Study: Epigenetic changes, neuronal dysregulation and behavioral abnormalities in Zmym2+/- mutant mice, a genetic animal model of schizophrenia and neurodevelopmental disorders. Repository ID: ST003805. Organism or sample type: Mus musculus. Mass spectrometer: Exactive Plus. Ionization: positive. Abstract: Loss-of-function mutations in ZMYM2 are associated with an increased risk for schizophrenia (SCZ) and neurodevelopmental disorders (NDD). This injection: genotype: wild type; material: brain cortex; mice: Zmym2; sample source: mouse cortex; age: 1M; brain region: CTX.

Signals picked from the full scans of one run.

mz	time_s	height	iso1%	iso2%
810.639	613	1.1e5	61	-
772.622	613	1.0e5	-	-
673.575	614	4.3e5	44	11
689.548	614	7.7e4	-	-
668.620	614	2.5e5	51	-
828.647	614	1.0e5	58	-
873.643	614	9.2e4	-	-
853.691	614	7.8e4	54	-
598.578	614	7.7e4	50	-
892.678	614	2.2e5	57	36
584.562	614	2.2e5	45	-
589.516	614	1.7e5	44	-
822.682	614	7.6e4	-	-
872.639	615	1.7e5	-	-
832.679	615	7.7e4	-	-
632.634	615	2.4e5	48	-
655.564	615	1.7e5	-	-
688.600	615	1.5e5	41	-
527.481	616	1.5e5	-	-
522.525	617	3.0e5	35	-
856.724	617	1.9e5	60	-
878.706	617	5.5e5	55	18
817.716	617	1.6e5	56	-
817.654	618	1.0e5	-	-
536.541	618	8.7e4	-	-
601.560	618	1.3e5	-	-
505.499	618	9.5e4	-	-
605.512	618	2.1e5	36	-
812.698	618	1.8e5	58	-
621.487	618	7.1e4	-	-
760.622	619	5.9e5	55	20
600.557	619	3.2e5	-	-
685.436	619	1.6e5	-	-
782.605	619	1.1e5	44	-
705.544	619	1.8e5	-	-
626.573	619	9.3e4	-	-
698.629	620	2.5e5	52	-
689.570	620	5.6e5	47	-
804.685	620	2.1e5	66	23
706.546	620	9.4e4	56	-
894.696	620	5.7e5	56	20
694.635	620	1.0e5	46	-
699.591	620	1.6e5	48	-
782.570	621	2.8e5	53	-
810.601	621	1.6e5	-	-
806.570	621	1.5e5	48	-
732.555	621	1.4e5	49	-
731.606	621	7.3e4	-	-
511.528	621	7.2e4	-	-
561.361	622	1.3e5	42	-
786.638	622	7.0e5	54	-
515.481	622	1.9e5	-	-
493.498	622	1.4e5	41	-
920.713	622	9.5e4	-	-
830.601	622	7.4e4	-	-
510.525	623	2.2e5	-	-
823.664	623	1.8e5	58	-
524.576	623	1.4e5	-	-
808.621	623	1.3e5	54	-
830.699	623	1.1e5	-	-
788.270	623	7.2e4	70	-
880.678	623	9.1e4	45	-
548.539	623	2.0e5	41	-
553.495	623	9.4e4	-	-
449.154	624	5.0e5	-	-
788.649	624	1.3e5	46	-
838.714	624	2.3e5	51	-
862.712	624	1.6e5	54	-
852.729	624	7.2e4	61	-
843.669	624	1.6e5	-	-
758.609	625	8.2e4	-	-
749.550	625	1.2e5	65	-
686.440	625	8.1e4	-	-
744.593	626	1.4e5	63	-
945.810	626	2.2e5	67	28
923.828	626	8.1e4	63	-
860.640	627	7.3e4	-	-
846.695	628	4.7e5	54	19
503.481	628	1.2e5	41	-
498.525	628	7.4e4	-	-
536.541	628	2.1e5	-	-
812.654	628	1.7e5	65	-
614.573	629	2.0e5	-	-
619.528	629	1.5e5	-	-
633.580	629	1.4e5	53	-
450.157	629	1.3e5	-	-
1022.759	629	7.9e4	61	-
611.598	629	7.4e4	-	-
541.496	630	1.2e5	-	-
710.630	630	9.3e4	-	-
865.675	631	8.3e4	78	-
979.239	631	1.5e5	-	-
979.573	632	1.1e5	-	-
978.571	632	9.9e4	175	-
658.583	632	1.2e5	-	-
675.591	632	9.1e4	56	-
922.291	632	7.3e4	-	-
923.292	632	7.2e4	79	49
657.580	633	2.7e5	-	-
652.624	633	8.6e4	55	-
659.595	633	1.5e5	46	-
367.321	633	9.0e4	-	-
980.673	634	9.0e4	-	-
830.662	634	1.4e5	68	24
894.693	635	6.3e5	49	15
817.611	635	3.1e5	53	-
979.671	635	1.5e5	-	-
962.680	635	9.6e4	-	-
833.584	635	8.2e4	63	-
369.337	635	9.5e4	-	-
812.655	635	1.3e5	76	-
524.541	636	5.5e5	39	-
508.518	636	1.3e5	-	-
530.499	636	1.1e5	-	-
793.559	636	1.1e5	-	-
974.757	637	1.1e5	69	-
545.471	637	8.6e4	-	-
529.496	637	3.2e5	-	-
507.514	637	2.7e5	-	-
898.726	637	2.8e5	64	19
612.593	638	2.5e5	46	-
617.548	638	1.9e5	44	-
701.606	640	3.4e5	44	13
696.651	640	2.0e5	45	-
788.653	641	7.3e4	-	-
556.514	641	2.1e5	-	-
517.496	641	8.1e4	41	-
896.635	641	7.6e4	-	-
874.654	641	3.2e5	53	-
571.486	641	1.4e5	-	-
555.511	642	6.2e5	-	-
564.572	642	2.9e5	-	-
733.577	642	1.2e5	-	-
712.645	642	6.4e5	48	12
717.601	642	4.5e5	47	11
533.530	642	3.2e5	39	-
726.661	642	1.9e5	49	-
722.666	643	9.2e4	58	-
628.588	643	2.1e5	50	-
727.621	643	1.7e5	43	-
633.543	643	1.2e5	38	-
1024.774	643	8.8e4	72	-
732.555	644	7.5e4	-	-
835.240	644	4.4e5	-	-
806.570	644	9.1e4	54	-
832.715	644	7.1e4	56	-
836.238	645	2.1e5	40	-
1000.774	645	8.2e4	-	-
626.609	645	1.7e5	-	-
886.727	646	1.6e5	74	21
631.564	646	1.3e5	53	-
627.612	646	8.1e4	-	-
1074.789	647	2.8e5	72	26
577.575	648	7.3e4	-	-
576.572	649	1.7e5	-	-
739.664	649	8.2e4	-	-
538.556	649	2.6e5	47	-
581.528	649	1.0e5	-	-
544.514	649	8.3e4	-	-
521.530	650	1.4e5	34	-
743.617	650	1.4e5	48	-
543.512	650	2.1e5	-	-
738.661	650	1.6e5	-	-
976.774	650	7.4e4	69	-
1050.790	652	3.9e5	86	30
715.621	652	7.3e4	-	-
531.512	653	1.8e5	40	-
564.572	653	2.7e5	-	-
842.708	653	9.5e4	-	-
643.607	653	8.6e4	-	-
569.527	653	1.4e5	43	-
526.557	653	1.4e5	39	-
847.664	654	9.3e4	-	-
642.604	656	1.6e5	-	-
703.623	657	8.0e4	53	-
687.626	657	9.2e4	50	-
354.270	658	1.1e5	-	-
381.298	658	5.6e5	22	-
359.316	658	2.5e5	-	-
900.742	658	2.1e5	67	-
645.579	658	1.7e5	-	-
376.342	658	1.2e5	-	-
1002.789	658	4.6e5	68	24
640.624	658	2.5e5	44	-
769.632	658	9.9e4	46	-
764.676	659	1.1e5	54	-
646.582	659	8.1e4	-	-
566.623	659	9.5e4	-	-
1076.805	660	1.5e5	70	30
693.543	660	9.5e4	-	-
757.632	660	9.0e4	-	-
1027.792	660	7.9e4	-	-
688.589	660	7.6e4	-	-
752.676	661	1.3e5	-	-
1026.788	661	1.1e5	-	-
573.502	662	1.2e5	-	-
552.572	662	6.0e5	42	9
557.527	662	4.2e5	35	-
535.545	662	2.7e5	49	-
738.697	663	7.9e4	59	-
729.637	664	5.1e5	48	13
724.682	664	3.5e5	50	13
746.639	664	1.5e5	32	-
740.676	664	5.1e5	47	-
861.679	664	1.0e5	55	-
761.606	664	9.8e4	-	-
1028.805	665	3.4e5	68	28
745.635	665	3.3e5	-	-
1052.804	665	2.7e5	73	27
856.724	665	1.1e5	60	-
545.527	665	8.4e4	41	-
742.683	665	8.0e4	-	-
540.572	665	7.8e4	44	-
583.543	666	3.6e5	42	-
561.560	666	1.6e5	47	-
599.517	666	1.1e5	-	-
600.520	666	7.6e4	43	-
661.575	666	1.0e5	56	43
656.619	668	2.3e5	43	-
978.789	668	1.4e5	70	-
670.635	668	1.1e5	50	-
894.735	668	7.7e4	90	-
853.682	668	2.0e5	59	26
399.251	668	1.4e5	22	-
778.692	668	1.4e5	-	-
430.389	668	9.6e4	-	-
790.692	668	7.4e4	54	-
779.695	669	8.6e4	-	-
783.648	669	9.8e4	47	-
787.622	671	1.1e5	-	-
771.647	671	2.9e5	55	17
766.692	672	4.5e5	50	-
1004.805	672	2.8e5	-	-
609.558	672	7.6e4	-	-
659.595	672	1.8e5	37	-
654.640	672	2.4e5	51	-
604.603	673	1.4e5	44	-
567.591	673	1.4e5	-	-
549.561	673	1.4e5	-	-
760.651	673	9.7e4	-	-
903.663	673	6.2e5	69	30
754.692	673	2.9e5	60	16
358.368	673	2.6e5	-	-
896.749	673	5.5e5	69	24
885.675	673	1.2e5	64	-
775.621	673	7.2e4	50	-
759.647	673	1.8e5	-	-
566.588	674	3.3e5	-	-
875.695	674	1.5e5	64	-
870.739	674	1.8e5	63	18
1005.808	674	1.7e5	41	-
571.543	675	1.7e5	-	-
1078.820	676	1.8e5	61	29
592.603	677	2.2e5	-	-
559.543	678	1.4e5	40	-
554.588	678	1.2e5	41	-
1032.828	678	1.0e5	-	-
1030.820	678	3.7e5	67	-
597.558	678	1.2e5	32	-
546.401	679	9.2e4	-	-
792.707	679	4.2e5	52	-
798.666	679	1.8e5	33	-
813.633	679	9.5e4	68	-
797.663	680	3.1e5	-	-
553.390	680	7.2e4	-	-
785.663	680	3.7e5	-	-
780.707	681	4.4e5	57	-
786.666	681	1.7e5	34	-
801.636	681	1.1e5	61	33
1054.820	681	2.3e5	67	-
721.575	681	8.4e4	50	-
356.352	681	7.1e4	-	-
668.655	682	1.6e5	46	-
716.620	682	1.1e5	49	-
673.610	682	9.3e4	43	-
773.663	684	4.9e5	56	15
458.348	684	1.5e5	35	-
442.301	684	3.1e5	-	-
789.638	684	1.9e5	53	-
637.306	684	1.5e5	-	-
302.305	685	1.4e5	-	-
1056.835	685	1.2e5	70	32
359.372	685	7.1e4	-	-
330.337	685	4.8e5	-	-
792.553	685	1.0e5	-	-
1080.835	685	7.3e4	69	-
844.740	685	7.3e4	-	-
286.310	686	9.3e4	-	-
331.340	686	1.2e5	-	-
684.650	686	7.6e4	-	-
601.533	686	7.2e4	-	-
580.603	686	4.6e5	46	11
585.558	686	2.4e5	38	-
563.576	686	1.6e5	50	-
433.331	686	1.5e5	-	-
414.321	686	1.4e5	-	-
258.279	686	7.4e4	-	-
818.723	687	2.4e5	60	-
899.773	687	8.5e4	-	-
823.679	687	1.8e5	52	-
868.739	687	1.1e5	71	-
873.694	687	8.2e4	-	-
451.362	687	2.9e5	-	-
1006.820	688	3.0e5	68	23
457.271	688	2.0e5	-	-
903.726	688	9.3e4	74	-
811.679	688	3.1e5	57	17
898.771	688	1.4e5	-	-
827.652	688	9.9e4	-	-
606.618	688	4.9e5	46	-
806.723	688	4.4e5	63	-
627.548	688	7.4e4	-	-
611.574	689	2.2e5	47	-
589.592	689	1.0e5	-	-
568.603	689	9.7e4	-	-
573.558	689	7.9e4	46	-
621.637	689	7.8e4	-	-
502.374	689	1.4e5	-	-
620.634	689	1.5e5	-	-
973.726	690	4.6e5	71	22
982.786	690	1.6e5	-	-
989.700	690	2.1e5	72	32
968.770	690	6.9e5	73	28
983.789	691	1.1e5	48	-
799.678	691	6.2e5	60	17
815.652	691	2.7e5	51	-
894.755	692	2.0e5	60	-
683.674	692	1.0e5	-	-
783.727	692	4.6e5	29	-
787.679	692	4.7e5	60	16
900.714	692	8.9e4	-	-
682.671	693	2.2e5	-	-
803.653	693	1.9e5	-	-
687.626	693	1.2e5	61	-
899.710	693	1.4e5	-	-
804.656	693	9.6e4	-	-
608.670	693	8.0e4	-	-
1032.836	694	2.5e5	71	32
370.295	695	1.1e5	-	-
353.266	695	4.6e5	-	-
965.700	695	1.5e5	65	37
959.790	695	8.7e4	-	-
994.786	695	7.7e4	-	-
944.770	695	5.1e5	66	23
949.726	695	3.0e5	73	25
832.739	695	1.6e5	61	-
896.769	696	1.7e5	63	-
958.786	696	1.1e5	-	-
901.725	696	1.1e5	61	-
577.592	696	1.0e5	-	-
594.619	696	2.6e5	47	-
837.695	696	1.0e5	-	-
920.770	697	2.4e5	58	23
599.574	697	1.4e5	43	-
925.725	697	1.5e5	72	-
841.668	698	1.9e5	67	28
728.634	698	7.9e4	55	-
719.573	698	1.9e5	54	-
714.618	698	1.8e5	58	-
825.694	698	5.8e5	54	-
735.546	698	8.7e4	-	-
851.710	699	1.9e5	-	-
1058.851	699	1.3e5	67	-
867.682	699	7.4e4	-	-
813.694	700	5.5e5	-	-
815.701	700	1.1e5	-	-
829.668	700	2.0e5	53	30
814.698	700	3.2e5	-	-
970.785	701	1.4e5	67	29
582.619	701	1.1e5	42	-
975.741	701	9.4e4	63	-
810.753	701	4.3e5	-	-
817.668	702	3.1e5	59	22
812.761	702	7.6e4	-	-
802.698	702	4.7e5	29	-
701.641	702	1.1e5	-	-
696.687	703	2.1e5	53	-
702.645	703	8.2e4	-	-
946.785	703	1.7e5	58	21
893.700	703	1.1e5	-	-
243.942	703	1.1e5	-	-
951.741	703	1.0e5	58	-
877.726	704	3.2e5	63	-
901.650	704	3.0e5	62	29
619.545	704	9.5e4	-	-
863.691	704	4.2e5	68	23
327.008	705	8.4e4	-	-
852.714	705	1.1e5	41	-
917.699	706	5.5e5	60	25
910.785	706	4.8e5	76	29
846.754	706	3.5e5	61	-
695.573	707	4.6e5	61	19
690.618	707	4.5e5	56	18
704.634	707	2.2e5	49	-
711.547	707	1.5e5	55	-
855.683	707	1.0e5	63	-
834.754	707	5.2e5	60	-
839.710	707	3.0e5	51	25
609.637	708	1.6e5	-	-
613.589	708	1.7e5	46	-
